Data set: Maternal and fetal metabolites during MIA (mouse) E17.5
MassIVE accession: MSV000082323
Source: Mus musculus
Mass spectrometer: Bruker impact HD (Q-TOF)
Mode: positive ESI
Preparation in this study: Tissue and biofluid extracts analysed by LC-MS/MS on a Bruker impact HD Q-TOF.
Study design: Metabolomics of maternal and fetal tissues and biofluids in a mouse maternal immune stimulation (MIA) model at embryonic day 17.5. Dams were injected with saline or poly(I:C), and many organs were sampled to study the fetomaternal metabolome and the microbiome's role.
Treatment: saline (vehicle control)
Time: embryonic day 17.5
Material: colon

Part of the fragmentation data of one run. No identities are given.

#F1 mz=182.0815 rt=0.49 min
<10%: 91.0545; 119.0523; 137.0619; 137.0783. 10-50%: 123.0430; 147.0450; 159.9684. >50%: 136.0752; 165.0562; 182.0796.

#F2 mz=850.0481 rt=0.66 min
<10%: 138.0513; 245.9357; 291.0664; 323.1023; 538.1959; 581.0973; 675.9942; 693.9965. 10-50%: 809.0079; 850.0497. >50%: 807.9995.

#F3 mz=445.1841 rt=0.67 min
<10%: 159.0279; 161.0553; 178.1050; 260.0194; 270.0984; 348.1643; 365.0525; 419.2256. 10-50%: 138.0479; 152.0579; 160.0747; 161.0807; 177.1023; 269.0922. >50%: 137.0467.

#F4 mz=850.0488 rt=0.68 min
<10%: 194.0037; 212.9256; 228.0257; 245.9384; 257.9445; 265.0163; 276.9704; 319.9341; 348.9777; 357.9581; 388.9824; 431.9543; 451.9493; 479.3476; 486.1968; 563.9726; 583.9764; 655.9332; 655.9952; 694.0304; 702.7297; 807.8875; 808.9274. 10-50%: 269.0892; 675.9853; 809.0064; 850.0421. >50%: 808.0044.

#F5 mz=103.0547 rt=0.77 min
<10%: 84.9593; 89.0271; 100.0311. 10-50%: 79.0187; 88.0216; 97.0291. >50%: 103.0549.

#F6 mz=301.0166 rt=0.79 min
<10%: 95.0839; 143.1091; 164.0666; 167.0727; 173.0863; 174.0215; 174.9919; 187.1098; 211.2654; 232.9701; 234.0035; 244.0079; 248.2458; 268.9612; 281.1333; 283.1442; 296.1638. 10-50%: 120.0416; 127.1467; 133.9407; 152.0569; 153.0469; 185.0771; 186.0900; 223.0549; 283.2512; 284.2794. >50%: 221.0588.

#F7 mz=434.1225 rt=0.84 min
10-50%: 76.0231; 126.0538; 127.0594; 127.0913; 144.0129; 162.0294; 168.1175; 170.0990; 188.1798; 226.1539; 249.1792; 267.0586; 268.0802; 324.1494; 336.1012; 338.0148; 349.6599. >50%: 137.0410; 166.0853; 179.0477; 185.0337; 257.2039; 305.0794; 308.0782; 308.2254; 309.0975; 359.0809; 392.1774.

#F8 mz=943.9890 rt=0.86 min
<10%: 549.0162; 652.0905; 655.9834; 669.1077; 708.7931; 719.4341; 758.9540; 795.9578; 811.4154; 814.9781; 851.0423; 852.0621; 921.9844. 10-50%: 242.0950; 437.9800; 459.9961; 515.3150; 560.9766; 602.0059; 623.9787; 680.7441; 693.2081; 844.6658; 857.0189; 912.8563. >50%: 943.9940.

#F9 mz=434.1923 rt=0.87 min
<10%: 116.0384; 121.0644; 126.0526; 127.0431; 129.1010; 136.0607; 159.0581; 162.0259; 162.0691; 167.0805; 169.0746; 202.0574; 272.1490; 276.1345; 287.0456; 305.0411; 305.0844; 307.0356; 308.0925; 354.8133; 392.1554; 416.1903; 418.9686; 427.0377. 10-50%: 169.0981; 179.0468; 375.1530. >50%: 434.1887.

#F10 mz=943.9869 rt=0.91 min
<10%: 144.0139; 223.0527; 306.0471; 442.0005; 456.0916; 458.9387; 482.0977; 483.8195; 487.1628; 492.5012; 601.2296; 664.9820; 670.0829; 687.5038; 725.8340; 795.8976; 807.0029; 816.5262; 841.1535; 854.2872; 856.7928; 941.2944. 10-50%: 219.0688; 262.1413; 621.9546; 624.9669; 658.4354. >50%: 943.9830.

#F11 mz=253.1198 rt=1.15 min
<10%: 85.0453; 117.9875; 127.1548; 128.0624; 131.0685; 133.0849; 138.1274; 142.0511; 144.0521; 146.0280; 166.1339; 167.0885; 186.1210; 195.0653; 208.9170; 219.1279; 225.0508; 232.1454; 249.0496. 10-50%: 120.0817; 166.0856; 175.1240; 207.1200; 218.1310. >50%: 253.1169.

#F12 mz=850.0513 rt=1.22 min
<10%: 245.9359; 297.9221; 299.9326; 451.9568; 523.9482; 563.9718; 655.9609; 810.0114. 10-50%: 808.9932; 850.0522. >50%: 808.0047.

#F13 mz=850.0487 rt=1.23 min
<10%: 317.9515; 339.9023; 342.0503; 523.9619; 536.0339; 543.8976; 543.9557; 563.9516; 593.0793; 625.9550; 675.9891; 693.9891. 10-50%: 809.0071; 810.0112; 850.0489. >50%: 807.9955.

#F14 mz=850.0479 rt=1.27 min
<10%: 245.9419; 675.9962; 808.9519. 10-50%: 809.0049; 850.0470. >50%: 808.0026.

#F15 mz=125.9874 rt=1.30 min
<10%: 114.0273. 10-50%: 84.9878; 97.0298; 102.9543; 102.9723; 120.9895; 125.9849. >50%: 84.9599.

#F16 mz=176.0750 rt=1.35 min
<10%: 87.0174; 105.0008; 128.0232; 148.0770; 149.9433; 150.0194; 152.9998; 158.0015; 159.0072; 161.0189; 167.0235. 10-50%: 125.0010; 148.0002; 159.0464. >50%: 176.0740.

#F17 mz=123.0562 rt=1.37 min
<10%: 103.1998. 10-50%: 111.0422. >50%: 123.0562.

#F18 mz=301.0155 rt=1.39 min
<10%: 107.0531; 135.1186; 143.0566; 159.1100; 170.0702; 178.0501; 186.0871; 187.0937; 190.0254; 192.0140; 196.0358; 219.0413; 220.9655; 223.0773; 237.0766; 238.9518; 242.0071; 264.1322; 281.0491; 283.1814; 299.0406; 299.2717. 10-50%: 185.0811; 222.0591; 223.0616; 240.0373. >50%: 221.0608; 301.0168.

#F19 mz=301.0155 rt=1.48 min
<10%: 131.0637; 156.0713; 161.0915; 169.0743; 183.1024; 192.0378; 197.0206; 203.0251; 204.0288; 206.0293; 216.9862; 219.0410; 221.2713; 224.0605; 228.0478; 230.9864; 253.8616; 257.0335; 282.6935; 283.2715; 284.1015. 10-50%: 185.0817; 187.0900; 222.0564; 301.0178. >50%: 186.0892; 221.0583.

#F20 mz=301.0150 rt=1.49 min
<10%: 142.9624; 166.0440; 186.0597; 187.0330; 193.0534; 203.0210; 219.0408; 222.0616; 223.0544; 240.1255; 249.0245; 278.0000; 283.2720; 294.0940; 299.0720; 299.1516. 10-50%: 185.0855; 186.0912. >50%: 221.0583; 301.0163.

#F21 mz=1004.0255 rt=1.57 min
<10%: 86.0898; 88.0652; 116.9872; 157.0831; 287.0745; 431.5270; 543.1114; 559.0369; 616.3998; 648.9963; 769.9813; 839.5501; 864.3140; 943.7942; 947.0478; 959.9639. 10-50%: 203.0490; 454.4394; 577.6674; 753.9600; 782.6610; 805.0428; 836.9731; 894.3708; 942.5128; 945.0005; 946.0000. >50%: 943.9874.

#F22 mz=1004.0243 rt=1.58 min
<10%: 129.0513; 184.0659; 348.8225; 583.8995; 640.0086; 645.8228; 692.7850; 693.7806; 744.1086; 746.1867; 746.9845; 768.9630; 769.9559; 871.4921; 876.7820; 877.9785; 934.0199; 949.6996; 981.7862; 983.0975; 999.0195. 10-50%: 512.9316; 672.0871; 848.3838; 944.9982; 962.0126; 968.4829. >50%: 944.0049.

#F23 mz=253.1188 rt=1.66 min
<10%: 113.1338; 120.0299; 121.0887; 143.0714; 176.0144; 182.9988; 188.9688; 195.0595; 208.0993; 209.1417; 218.0270; 221.0358; 235.1086; 251.0819. 10-50%: 120.0793; 207.1168. >50%: 166.0885; 253.1220.

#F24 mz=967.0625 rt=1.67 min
<10%: 91.0998; 135.0048; 249.0641; 346.9145; 359.0273; 433.9389; 575.9750; 587.9492; 666.1936; 679.9865; 683.8627; 720.4039; 739.3251; 759.0410; 774.9256; 789.9788; 872.8412; 921.9272; 927.4689; 928.0285; 962.9716; 963.9764. 10-50%: 412.4329; 452.1003; 494.0951; 729.9169; 923.0157. >50%: 922.0059.

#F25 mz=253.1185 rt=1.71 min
<10%: 98.9856; 136.0732; 149.0590; 150.9680; 162.0964; 163.1228; 167.0047; 167.0497; 178.0213; 190.0771; 195.0633; 251.1669. 10-50%: 83.0256; 120.0820; 148.1155; 177.0341; 207.1106; 226.1231; 231.0144; 235.1099. >50%: 166.0842; 253.1169.

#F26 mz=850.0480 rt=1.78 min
<10%: 132.0468; 225.9407; 236.9587; 245.9388; 246.9187; 248.9240; 359.9450; 360.9703; 368.0481; 543.9601; 583.9700; 635.9585; 637.1182; 655.9690; 693.9839; 746.0378. 10-50%: 563.9634; 675.9843; 809.0001; 850.0482. >50%: 808.0055.

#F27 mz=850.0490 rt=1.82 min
<10%: 293.9938; 337.9390; 523.9510; 543.9558; 543.9873; 563.9734; 675.9822; 684.3291; 789.9936; 807.8432; 807.8807; 808.2192; 809.9990. 10-50%: 809.0013; 850.0467. >50%: 808.0026.

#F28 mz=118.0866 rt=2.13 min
10-50%: 80.9454. >50%: 118.0870.

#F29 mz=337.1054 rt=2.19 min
<10%: 120.8794; 169.9059; 189.0365; 196.9519; 251.1072; 254.0039; 262.8985; 266.9662; 272.9561; 305.9847; 308.7028; 310.9908; 311.1973. 10-50%: 124.9925; 126.0528; 209.1702; 240.0340; 267.9860; 280.0809; 303.1182. >50%: 337.1067.

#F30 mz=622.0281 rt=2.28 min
<10%: 206.9623; 212.9131; 245.9359; 248.9139; 250.8635; 250.9052; 251.9291; 269.9368; 272.9357; 288.9316; 327.9753; 364.0840; 373.9623; 374.1358; 392.9203; 393.9661; 408.1748; 454.4975; 457.9839; 475.9915; 477.9843; 509.4013; 526.5032; 536.0340; 558.0054; 620.3152. 10-50%: 540.0062. >50%: 622.0304.

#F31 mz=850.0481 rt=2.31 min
<10%: 212.9157; 245.9394; 299.9309; 317.9395; 359.9496; 431.9634; 451.9524; 543.9760; 583.9772; 675.9902; 689.9717; 693.9893; 728.9299. 10-50%: 809.0071; 850.0530. >50%: 807.9996.

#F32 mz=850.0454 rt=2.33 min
<10%: 159.0286; 182.9693; 298.9179; 308.9646; 328.9666; 390.1362; 461.0038; 474.0241; 483.3874; 543.9517; 563.9759; 583.9821; 644.0215; 653.6108; 675.9816; 693.9828; 709.4581; 734.5389; 807.8865; 808.7863. 10-50%: 809.0024. >50%: 807.9998; 850.0452.

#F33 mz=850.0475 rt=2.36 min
<10%: 319.9307; 523.9552; 563.9749; 619.7189; 675.9867; 744.5314; 762.5579. 10-50%: 809.0008; 850.0452. >50%: 808.0040.

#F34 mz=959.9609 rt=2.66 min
<10%: 608.8347; 610.1077; 628.0449; 630.8845; 637.9392; 639.9407; 677.9783; 680.9783; 721.8094; 749.3930; 771.1152; 789.2774; 789.8029; 825.9832; 850.0658; 863.8032; 895.9112; 957.8942. 10-50%: 234.0367; 444.9472; 922.0201; 957.9907. >50%: 959.9666.

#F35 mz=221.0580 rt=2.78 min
<10%: 147.9984; 167.0232; 175.0814; 193.0034; 204.9076; 214.9267; 217.0567. 10-50%: 149.0161; 174.9878; 185.0823; 186.0880; 187.0936; 195.0081. >50%: 221.0583.

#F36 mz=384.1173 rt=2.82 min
<10%: 134.0277; 146.0493; 149.0161; 163.0791; 183.9818; 188.0531; 215.0777; 240.0459; 242.9306; 250.9456; 254.0780; 257.0422; 260.9550; 261.9478; 280.9943; 294.0815; 303.0261; 313.2018; 339.0529; 340.6739; 341.0651; 376.0770; 378.0533. 10-50%: 162.0789; 253.0738; 337.0482. >50%: 252.0741; 384.1153.

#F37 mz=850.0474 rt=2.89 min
<10%: 195.0131; 254.9742; 271.9479; 317.9460; 451.9533; 563.9681; 603.0514; 656.9732; 768.1917. 10-50%: 245.9347; 675.9802; 809.0123; 850.0421. >50%: 807.9970.

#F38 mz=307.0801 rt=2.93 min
<10%: 97.0162; 112.0259; 136.0293; 137.0552; 151.0769; 160.0034; 174.0584; 231.0477; 275.0713; 287.1043. 10-50%: 97.0303; 107.0736; 120.0635; 127.0865; 129.1036; 130.0534; 135.0318; 136.0597; 142.0386; 153.0615; 211.1285; 228.7361; 286.9722; 289.2715; 295.8080; 305.1245; 305.1580. >50%: 152.0573.

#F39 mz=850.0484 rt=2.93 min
<10%: 175.9896; 232.0440; 319.9297; 431.9437; 451.9554; 543.9628; 553.2564; 655.9805; 675.9911; 746.1133. 10-50%: 809.0034; 850.0432. >50%: 807.9971.

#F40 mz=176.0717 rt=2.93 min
<10%: 136.9287; 149.0787; 153.0148; 160.0755; 165.0112; 165.0324. 10-50%: 129.8853; 130.0281; 146.0638; 148.9758. >50%: 134.0597; 176.0726.

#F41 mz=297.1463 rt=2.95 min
<10%: 97.0301; 130.0852; 210.1145; 253.1615; 255.1325; 268.1048. 10-50%: 192.1026; 297.1440. >50%: 136.0627.

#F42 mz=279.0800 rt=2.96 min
<10%: 133.0122; 146.0260; 160.0774; 172.0204; 173.0303; 174.0783; 191.0344; 192.0502; 193.0518. 10-50%: 86.0067; 134.0588; 146.0626; 149.0793; 190.0317. >50%: 132.0115; 148.0761; 279.0784.

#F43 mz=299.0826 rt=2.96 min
<10%: 84.0452; 84.0786; 85.0279; 97.0294; 115.0931; 120.0458; 127.0373; 129.1002; 136.0396; 137.0619; 138.0680; 151.9723; 160.0729; 194.0819; 210.1167; 253.1313; 254.1605; 255.0117; 264.0668; 268.0960; 278.1152; 279.1563; 290.0763; 290.1035. 10-50%: 152.0530; 299.0842. >50%: 136.0622; 297.1447.

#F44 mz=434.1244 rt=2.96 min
<10%: 114.0385; 127.0403; 136.0684; 171.0824; 230.0582; 271.0802; 285.9182; 306.0775; 317.1286; 357.0686; 360.0826; 367.1707; 373.6613; 418.1402; 428.4567. 10-50%: 156.0505; 159.0130; 162.0201; 184.0427; 185.0246; 186.0345; 202.0502; 203.0499; 231.0461; 287.0751; 359.0892. >50%: 305.0808; 434.1229.

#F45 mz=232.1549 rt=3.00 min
<10%: 82.0641; 85.0672; 86.0982; 86.9932; 88.8824; 112.0874; 114.9810; 130.0359; 145.0349; 151.0734; 152.1449; 156.0491; 161.0022; 170.0879; 186.0270; 198.0801; 201.1293; 209.0285; 214.1510; 219.1555. 10-50%: 85.0282; 173.0808. >50%: 232.1531.

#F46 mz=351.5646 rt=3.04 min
10-50%: 86.1002; 87.0980; 129.0705; 132.1008; 155.1202; 184.1182; 204.0620; 208.0271; 224.9979; 247.0517; 247.0745; 249.0767; 257.0283; 275.1553; 282.0999; 287.0430; 348.6620. >50%: 84.0457; 88.0398; 104.0535; 181.0598; 211.1154; 218.1513; 221.0405; 240.0542; 271.0609; 343.0634; 349.8647.

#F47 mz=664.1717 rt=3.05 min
<10%: 136.0607; 145.0619; 173.0345; 184.0966; 231.0442; 254.0703; 259.1178; 298.0719; 306.0812; 325.0968; 358.1071; 359.1048; 419.1404; 491.1703; 535.1287; 536.1296; 537.1437; 548.1765; 567.1547; 568.1831; 662.2919. 10-50%: 177.0338; 293.0955; 437.1512; 438.1592; 567.1973. >50%: 566.1956; 664.1714.

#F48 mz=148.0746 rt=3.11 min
<10%: 84.0280; 102.0400; 103.0533; 122.0196; 124.0124; 130.9682; 135.0872; 142.0066. 10-50%: 85.0288; 93.0700; 117.0345; 119.0307; 120.0766; 130.0840; 137.0500. >50%: 148.0760.

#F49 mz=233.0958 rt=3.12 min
<10%: 84.0443; 85.0289; 86.0915; 87.0262; 89.0602; 112.0400; 113.0410; 114.0442; 115.0548; 116.0160; 131.0446; 143.9904; 145.0584; 155.1169; 175.0739; 218.0574; 225.0374; 228.9676. 10-50%: 130.0497; 130.0686; 130.0871; 216.0699. >50%: 233.0945.

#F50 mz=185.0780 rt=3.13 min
<10%: 98.9666; 106.9672; 108.9553; 156.1446. 10-50%: 110.0735; 119.9779; 136.0556; 162.9783; 174.9958; 179.9673. >50%: 185.0783.

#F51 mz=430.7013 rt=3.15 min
<10%: 226.1265; 245.0586; 250.0789; 289.1456. 10-50%: 84.0824; 110.0678; 129.1033; 133.0604; 136.0756; 158.0864; 169.0861; 173.1277; 197.1251; 199.0753; 201.1242; 226.1557; 230.1149; 287.1484; 304.1309; 307.1063; 323.1049; 335.1634; 366.1820; 419.6913; 424.2344; 424.4934; 428.2377. >50%: 430.7041.
